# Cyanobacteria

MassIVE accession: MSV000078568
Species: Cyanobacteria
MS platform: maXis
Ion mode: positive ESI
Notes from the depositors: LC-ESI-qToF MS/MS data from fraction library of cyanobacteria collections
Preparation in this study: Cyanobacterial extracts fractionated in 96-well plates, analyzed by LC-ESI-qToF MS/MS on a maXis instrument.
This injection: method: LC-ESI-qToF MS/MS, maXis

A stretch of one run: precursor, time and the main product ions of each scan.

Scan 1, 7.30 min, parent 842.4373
815.4772 [27]
798.4763 [27]
742.4319 [33]
492.2558 [27]
423.2258 [36]
310.1383 [33]
292.1343 [100]
282.1447 [31]
229.1521 [25]
142.0846 [32]

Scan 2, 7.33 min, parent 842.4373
814.4759 [48]
742.4140 [31]
595.3118 [20]
423.2256 [31]
396.2399 [16]
395.2312 [28]
292.1341 [100]
262.1523 [23]
229.1552 [26]
142.0836 [49]

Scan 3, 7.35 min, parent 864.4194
744.3398 [32]
743.3441 [50]
742.3353 [100]
617.2885 [42]
501.3207 [31]
500.3102 [59]
498.2943 [80]
387.2291 [41]
386.2134 [41]
385.2099 [76]

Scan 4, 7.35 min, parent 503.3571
433.2317 [6]
429.2147 [6]
423.2341 [7]
351.2456 [17]
350.2419 [36]
349.2531 [28]
348.2453 [100]
347.8192 [6]
235.1297 [10]
172.1166 [6]

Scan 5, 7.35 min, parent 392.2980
389.2647 [54]
374.3010 [61]
350.2881 [39]
349.0749 [38]
303.7264 [35]
222.1814 [53]
221.1740 [100]
220.1231 [34]
151.1129 [37]
149.0245 [57]

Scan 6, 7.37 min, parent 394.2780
392.3116 [100]
374.3059 [55]
354.3857 [33]
319.2264 [70]
250.1755 [32]
236.1605 [31]
221.1759 [34]
206.0036 [40]
149.0201 [48]
93.0671 [31]

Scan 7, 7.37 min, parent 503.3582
485.3586 [4]
351.2431 [9]
350.2423 [30]
349.2482 [17]
348.2452 [100]
207.1019 [4]
189.0899 [4]
156.1174 [4]
149.0209 [4]

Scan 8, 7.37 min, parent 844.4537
841.5179 [47]
840.5056 [79]
816.4810 [80]
396.2386 [42]
395.2339 [59]
310.1465 [58]
292.1337 [100]
229.1519 [43]
142.0896 [76]
124.1108 [46]

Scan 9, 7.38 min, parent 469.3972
467.5375 [8]
466.5708 [8]
466.5294 [8]
389.2680 [37]
372.2873 [8]
337.2314 [8]
316.2921 [17]
315.3468 [7]
315.2872 [40]
314.2850 [100]

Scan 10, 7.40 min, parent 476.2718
459.2842 [61]
441.7106 [60]
412.3993 [67]
378.2137 [100]
334.8148 [61]
331.6867 [62]
317.1095 [60]
196.9756 [72]
195.0725 [65]
147.0814 [72]

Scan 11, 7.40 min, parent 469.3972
458.6979 [6]
390.2658 [8]
389.2711 [15]
387.2551 [8]
385.2317 [10]
315.2862 [37]
314.2830 [100]
273.1861 [6]
257.1938 [6]
194.1501 [13]

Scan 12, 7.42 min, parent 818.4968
452.3127 [36]
339.2272 [39]
326.2135 [23]
325.2093 [43]
297.2180 [100]
228.1591 [85]
220.1700 [20]
212.1302 [23]
194.1204 [21]
184.1357 [29]

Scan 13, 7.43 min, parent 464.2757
448.2805 [31]
446.2823 [37]
429.3206 [28]
428.3168 [52]
410.3071 [29]
195.1572 [36]
194.1553 [100]
177.1276 [46]
176.1427 [26]
135.1159 [22]

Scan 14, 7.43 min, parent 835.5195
822.5020 [24]
819.5297 [36]
818.5240 [100]
778.5092 [38]
721.4526 [28]
452.3115 [28]
339.2308 [20]
325.2094 [24]
297.2189 [33]
228.1598 [27]

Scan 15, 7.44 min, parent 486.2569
469.2299 [41]
450.2960 [53]
418.8989 [39]
394.2193 [100]
344.2203 [46]
319.2269 [50]
317.2120 [39]
273.1906 [54]
257.2718 [42]
235.1297 [54]

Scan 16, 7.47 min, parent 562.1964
559.3494 [32]
553.8705 [32]
545.0861 [33]
529.8148 [35]
523.0158 [32]
521.3195 [39]
483.1876 [33]
405.2120 [31]
377.2054 [34]
205.1216 [100]

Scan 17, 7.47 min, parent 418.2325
415.2802 [100]
375.2598 [52]
344.2274 [56]
343.2188 [55]
325.1797 [52]
309.1536 [59]
176.0497 [66]
143.0913 [60]
142.0823 [78]
137.0999 [66]

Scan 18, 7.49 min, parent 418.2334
416.2798 [100]
415.2876 [60]
407.4109 [42]
353.2999 [42]
319.2322 [40]
303.2309 [52]
301.2099 [39]
298.1608 [44]
168.0313 [38]
127.1551 [38]

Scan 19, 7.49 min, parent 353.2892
351.2479 [100]
335.2880 [25]
326.1979 [31]
324.7497 [31]
323.2066 [27]
322.2440 [30]
285.1751 [66]
189.0097 [28]
144.1180 [26]
144.1013 [25]

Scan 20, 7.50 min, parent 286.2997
284.3031 [65]
267.1549 [100]
227.2035 [58]
219.2115 [59]
215.0457 [55]
184.0745 [51]
162.1349 [53]
146.1319 [60]
133.0983 [51]
107.0931 [52]

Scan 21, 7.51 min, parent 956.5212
589.4501 [11]
540.3433 [15]
539.3237 [22]
508.3149 [18]
507.3031 [68]
504.3255 [11]
395.2238 [32]
394.2219 [100]
301.1408 [11]
273.1768 [12]

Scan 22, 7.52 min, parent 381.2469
319.2267 [12]
264.1654 [19]
263.1620 [100]
235.1301 [15]

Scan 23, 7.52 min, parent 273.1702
270.2874 [15]
248.2280 [26]
231.2345 [15]
230.2187 [100]
229.2175 [35]
211.2006 [36]
166.1534 [18]
121.0585 [15]
115.0753 [15]
76.0644 [18]

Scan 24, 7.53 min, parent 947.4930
945.4952 [40]
943.5250 [49]
889.5468 [53]
888.5405 [72]
817.5190 [45]
723.5572 [42]
692.3715 [91]
578.3044 [53]
577.2980 [100]
495.3741 [59]

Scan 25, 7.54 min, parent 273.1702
271.0835 [40]
257.9783 [39]
248.2299 [50]
230.2194 [100]
213.2187 [42]
213.1402 [33]
212.2115 [89]
211.2081 [38]
210.1898 [33]
159.1210 [42]

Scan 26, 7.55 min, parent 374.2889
340.1788 [44]
281.2452 [43]
235.2178 [42]
222.0734 [39]
166.1280 [41]
162.9714 [100]
157.1040 [44]
131.9667 [41]
123.9708 [47]
103.9572 [41]

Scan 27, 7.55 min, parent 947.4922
888.5383 [39]
692.3635 [100]
641.2520 [32]
578.3077 [54]
577.3043 [63]
511.2131 [46]
463.9262 [31]
359.1718 [32]
273.1780 [31]
235.1233 [45]

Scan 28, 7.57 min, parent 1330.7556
988.2341 [66]
922.5699 [72]
918.4941 [74]
887.4630 [65]
841.5206 [65]
486.1560 [100]
356.1801 [69]
273.1831 [63]
226.9523 [82]
197.1299 [63]

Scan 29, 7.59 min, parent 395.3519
393.2986 [100]
393.2084 [64]
319.2191 [28]
303.1826 [33]
285.1769 [21]
251.1057 [58]
233.2210 [29]
213.1597 [21]
145.1020 [25]
133.0993 [32]

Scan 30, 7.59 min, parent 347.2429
345.2309 [100]
345.1582 [39]
329.2921 [33]
305.2234 [48]
211.1084 [34]
202.1743 [41]
197.0457 [32]
184.1261 [33]
135.0851 [37]
121.1090 [48]

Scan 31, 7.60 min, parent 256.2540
226.9550 [74]
213.9313 [82]
213.1635 [83]
168.0033 [68]
167.1453 [100]
161.1307 [72]
155.0875 [72]
145.1019 [63]
141.1165 [88]
53.0733 [86]

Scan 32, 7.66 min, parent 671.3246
639.3214 [8]
542.2977 [5]
510.2676 [6]
509.2560 [10]
469.9127 [6]
427.2155 [5]
348.2568 [19]
347.2560 [100]
343.2238 [8]
180.1042 [9]

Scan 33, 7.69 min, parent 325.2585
323.3488 [45]
323.2649 [44]
323.2203 [100]
323.1673 [31]
292.1815 [31]
286.3088 [44]
285.2762 [59]
277.2145 [54]
189.1069 [33]
133.0872 [35]

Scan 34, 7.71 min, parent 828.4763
825.5612 [100]
556.8549 [93]
492.0926 [100]
445.3407 [95]
429.2561 [93]
387.2445 [91]
343.2192 [91]
335.2198 [96]
291.2327 [91]
163.9700 [100]

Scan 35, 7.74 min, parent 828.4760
825.4750 [53]
808.5375 [58]
767.5013 [100]
766.5033 [64]
727.4671 [58]
709.4457 [64]
704.3717 [42]
557.9547 [42]
430.9156 [42]
367.2302 [48]

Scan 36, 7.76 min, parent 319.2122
317.2121 [100]
317.1253 [76]
284.0034 [40]
275.1977 [51]
235.1693 [47]
217.1560 [51]
199.9254 [40]
171.1382 [75]
125.0960 [40]
107.0871 [44]

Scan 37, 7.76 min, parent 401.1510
399.3202 [9]
322.2430 [22]
321.2408 [100]
299.2534 [18]
294.2155 [11]
293.2083 [74]
271.2277 [16]
253.2186 [18]
217.1971 [9]
121.1003 [10]

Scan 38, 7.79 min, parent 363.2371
361.2378 [26]
345.2404 [27]
276.2257 [12]
276.1673 [25]
275.1613 [69]
263.1642 [16]
235.1636 [14]
235.1315 [23]
234.1592 [100]
135.0797 [29]

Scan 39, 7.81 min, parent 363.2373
346.2441 [9]
345.2395 [9]
276.1649 [10]
275.1625 [100]
263.1613 [6]
247.1690 [5]
235.1615 [14]
234.1601 [74]
233.1531 [5]
135.0768 [8]

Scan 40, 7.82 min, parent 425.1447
391.2849 [14]
346.2424 [23]
345.2405 [100]
343.2199 [13]
311.1908 [7]
299.1974 [8]
241.1291 [7]
211.1111 [8]
126.8950 [9]
124.8976 [9]

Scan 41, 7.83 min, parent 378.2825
311.1889 [22]
282.2494 [25]
281.2477 [44]
235.2067 [100]
217.1954 [81]
193.1923 [27]
185.1555 [19]
161.1336 [19]
133.0991 [25]
109.0997 [31]

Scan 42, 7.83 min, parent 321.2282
319.2268 [100]
305.2507 [18]
278.2217 [18]
277.2174 [82]
259.2062 [13]
231.2089 [13]
199.1337 [17]
149.1335 [13]
117.0686 [14]
109.1009 [15]

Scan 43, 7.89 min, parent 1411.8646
413.2726 [96]
402.1615 [86]
373.2390 [89]
371.2615 [84]
368.1848 [95]
321.2433 [86]
236.9196 [87]
226.9526 [80]
207.1421 [100]
158.9626 [86]

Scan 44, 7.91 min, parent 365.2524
363.2418 [71]
332.6702 [53]
322.2726 [54]
321.3128 [59]
299.1106 [53]
263.2376 [61]
235.2058 [55]
217.1951 [100]
139.1080 [56]
110.9751 [52]

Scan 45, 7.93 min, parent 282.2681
266.2519 [37]
265.2524 [51]
248.2572 [27]
247.2428 [64]
243.2314 [31]
235.2089 [40]
217.1954 [100]
165.1685 [26]
153.1260 [28]
149.1336 [35]

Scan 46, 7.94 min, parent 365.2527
363.2494 [96]
363.1805 [48]
299.1924 [61]
275.1639 [85]
235.1310 [100]
226.9499 [53]
165.1344 [43]
163.1202 [41]
119.0862 [43]
95.0847 [43]

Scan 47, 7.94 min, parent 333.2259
331.2303 [100]
331.1880 [85]
273.9256 [45]
232.1596 [48]
169.0524 [44]
167.0349 [61]
151.9241 [47]
151.1084 [49]
129.0725 [46]
105.0703 [50]

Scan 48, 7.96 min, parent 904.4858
902.5413 [27]
710.3456 [33]
709.3330 [63]
708.3420 [80]
634.8817 [45]
595.2753 [23]
594.2813 [33]
593.2748 [100]
537.2437 [24]
414.1552 [22]

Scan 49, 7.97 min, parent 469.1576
467.5328 [21]
467.2832 [10]
466.5403 [24]
392.3168 [10]
391.2806 [21]
389.2567 [16]
388.2499 [38]
387.2522 [100]
295.1864 [16]
111.0449 [11]

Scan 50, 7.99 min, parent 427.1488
425.1601 [15]
424.3015 [6]
424.1618 [6]
393.2948 [5]
387.2248 [7]
349.2664 [8]
346.2427 [33]
345.2391 [100]
146.9799 [5]
122.0590 [5]

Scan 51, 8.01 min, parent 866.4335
742.3525 [100]
686.3674 [61]
574.2520 [62]
518.2986 [76]
511.2096 [70]
500.3114 [76]
408.3758 [54]
387.2278 [67]
301.1997 [56]
208.0971 [64]

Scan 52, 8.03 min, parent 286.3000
284.3303 [50]
284.2925 [26]
284.2160 [16]
270.2611 [14]
261.2473 [22]
244.2316 [19]
243.2308 [100]
238.1527 [14]
223.2163 [15]
177.1263 [16]

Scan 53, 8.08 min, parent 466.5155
464.3977 [57]
391.2812 [45]
389.2671 [67]
330.9263 [50]
329.1980 [41]
285.1581 [49]
233.1154 [100]
230.2498 [40]
227.1258 [42]
149.0917 [43]

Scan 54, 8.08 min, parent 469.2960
467.5338 [67]
467.3383 [23]
467.2490 [23]
466.5346 [91]
391.2812 [24]
390.2677 [28]
389.2655 [100]
387.2506 [20]
252.1903 [26]
121.0653 [21]

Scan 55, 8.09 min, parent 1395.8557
1328.6405 [81]
1053.1489 [81]
1037.4490 [86]
707.4675 [95]
707.4252 [92]
681.4398 [100]
451.2318 [93]
324.1015 [80]
275.0464 [80]
136.0096 [90]

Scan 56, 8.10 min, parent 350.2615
333.2804 [78]
218.1730 [65]
207.1483 [67]
207.0395 [100]
201.0102 [75]
185.1890 [92]
185.1295 [65]
172.0725 [72]
162.1454 [83]
152.1498 [80]

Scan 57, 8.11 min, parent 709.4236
707.4452 [81]
706.9438 [100]
706.4451 [99]
700.9424 [30]
681.4510 [29]
680.4447 [34]
564.3239 [31]
425.2031 [28]
397.1491 [30]
107.0842 [29]

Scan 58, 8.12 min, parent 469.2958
467.5298 [41]
467.2483 [37]
466.5332 [100]
405.2014 [32]
390.2672 [33]
389.1861 [31]
388.2575 [55]
387.2523 [40]
145.1043 [35]
109.0984 [31]

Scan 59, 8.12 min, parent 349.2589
347.2428 [100]
347.1824 [41]
346.2400 [36]
285.1852 [33]
237.2450 [40]
175.1510 [36]
160.1323 [34]
160.0539 [39]
158.9856 [36]
154.8225 [36]

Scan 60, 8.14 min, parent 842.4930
825.5084 [50]
824.5115 [46]
781.5315 [34]
780.5186 [100]
724.4901 [31]
724.4510 [61]
723.4600 [53]
709.4434 [33]
463.2546 [32]
325.2122 [31]
